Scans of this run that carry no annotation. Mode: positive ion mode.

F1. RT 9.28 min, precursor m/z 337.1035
over 30%: 337.101. 5 to 30%: 80.947 123.117 197.133 314.035 319.287 335.207. up to 5%: 209.060.

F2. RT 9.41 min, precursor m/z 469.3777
over 30%: 469.375. 5 to 30%: 87.040 106.027 221.174 265.135 277.139 286.804 389.814 419.329 426.069 444.243 450.857 452.789 467.391. up to 5%: 285.837.

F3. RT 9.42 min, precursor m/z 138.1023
over 30%: 138.099. 5 to 30%: 97.086.

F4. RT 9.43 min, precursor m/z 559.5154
over 30%: 559.515. 5 to 30%: 180.872 188.910 333.198 334.087 343.809 393.334 425.093 491.385 539.032. up to 5%: 373.109.

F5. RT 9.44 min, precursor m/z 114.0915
over 30%: 114.091. 5 to 30%: 96.063.

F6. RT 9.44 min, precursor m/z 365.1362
over 30%: 365.133. 5 to 30%: 227.198 256.981 282.855 322.993 347.308.

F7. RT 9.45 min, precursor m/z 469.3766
over 30%: 469.375. 5 to 30%: 80.949 180.873 253.109 287.171 301.144 425.081. up to 5%: 158.016 284.816.

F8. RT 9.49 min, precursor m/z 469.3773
over 30%: 469.381. 5 to 30%: 203.069 289.178 299.932 300.862 304.976 411.192 426.992. up to 5%: 284.817 287.177 453.157.

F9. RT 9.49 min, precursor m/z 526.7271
over 30%: 190.904 191.902. 5 to 30%: 132.989 158.963 182.896 206.917 242.850 266.134 386.991 409.337 464.853 472.168 483.191 486.869 510.385.

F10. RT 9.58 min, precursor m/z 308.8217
over 30%: 117.089 222.977 246.145 248.927 262.823 281.139.

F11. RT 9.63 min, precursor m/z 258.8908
over 30%: 90.978. 5 to 30%: 191.906 234.024 257.248.

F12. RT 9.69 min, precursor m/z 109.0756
over 30%: 109.079.

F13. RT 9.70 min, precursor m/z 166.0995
over 30%: 166.096. 5 to 30%: 125.065.

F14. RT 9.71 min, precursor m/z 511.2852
over 30%: 142.938 254.246 282.274 509.509 511.292. 5 to 30%: 122.935 144.943 188.033 190.892 222.873 225.275 226.960 227.010 253.267 264.933 283.286 307.053 315.340 340.958 416.194 443.144 453.252 469.385 490.023 508.798 509.402. up to 5%: 383.469.

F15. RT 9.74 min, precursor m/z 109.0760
over 30%: 109.078. up to 5%: 109.171.

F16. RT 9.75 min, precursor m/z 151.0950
over 30%: 100.953 133.061 135.063 151.096. 5 to 30%: 108.080.

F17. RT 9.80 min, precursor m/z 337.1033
over 30%: 337.106. 5 to 30%: 107.968 226.951 268.953 321.064 335.164 335.259.

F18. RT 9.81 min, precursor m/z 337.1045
over 30%: 127.036 151.096.

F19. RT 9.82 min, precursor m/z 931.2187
over 30%: 929.220 931.225. 5 to 30%: 267.999 273.204 282.058 301.063 333.211 346.966 357.061 361.032 426.933 446.122 541.032 568.363 578.975 596.239 637.593 767.517 781.793 832.120 860.982 866.559 892.224 895.331 912.631 928.190 928.286 929.359.

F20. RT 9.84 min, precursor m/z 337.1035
over 30%: 296.329 337.106. 5 to 30%: 132.988 190.954 238.110 260.837 271.004 279.152 281.117 335.188.

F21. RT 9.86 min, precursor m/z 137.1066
over 30%: 136.090 137.070 137.108. 5 to 30%: 136.072.

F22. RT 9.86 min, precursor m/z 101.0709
over 30%: 101.073.

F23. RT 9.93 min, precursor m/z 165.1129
over 30%: 165.110. 5 to 30%: 95.058 100.959 124.085 125.080 136.106 148.118 163.164.

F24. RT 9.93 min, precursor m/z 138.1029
over 30%: 137.107 138.104. 5 to 30%: 137.074.

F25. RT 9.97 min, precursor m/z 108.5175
over 30%: 87.004 89.960 96.007 98.014. 5 to 30%: 79.017 82.021 88.021 89.007 90.945 91.028 97.009 97.028 99.014.

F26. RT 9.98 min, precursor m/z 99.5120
over 30%: 79.019 88.004 88.021 97.009 97.026. 5 to 30%: 81.946 87.005 91.024 96.008 97.954.

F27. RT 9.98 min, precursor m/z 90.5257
over 30%: 88.022. 5 to 30%: 79.016 88.047 90.524.

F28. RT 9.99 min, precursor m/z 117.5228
over 30%: 76.932 98.958 99.945 100.025 108.979 113.962.

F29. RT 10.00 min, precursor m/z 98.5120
over 30%: 87.004 88.024 96.010. 5 to 30%: 79.015 90.948 97.008. up to 5%: 86.028 91.029 95.011.

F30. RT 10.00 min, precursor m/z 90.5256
over 30%: 79.018 88.023. 5 to 30%: 79.113 81.933 84.000 87.000.

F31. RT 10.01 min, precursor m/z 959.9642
over 30%: 959.967. 5 to 30%: 167.106 204.888 299.147 739.182 781.387 898.251 899.430 911.548 935.752. up to 5%: 343.959 383.889 642.426 784.438 822.383 874.486 882.829 921.997 943.982 949.788 958.000.

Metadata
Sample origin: Homo sapiens
Mass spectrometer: maXis
Clinical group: healthy
Extract: ethanol-water 1:1
Material: facial skin swab
Method: C18 reverse phase, ESI positive, maXis
Title: Shiseido skin samples
MassIVE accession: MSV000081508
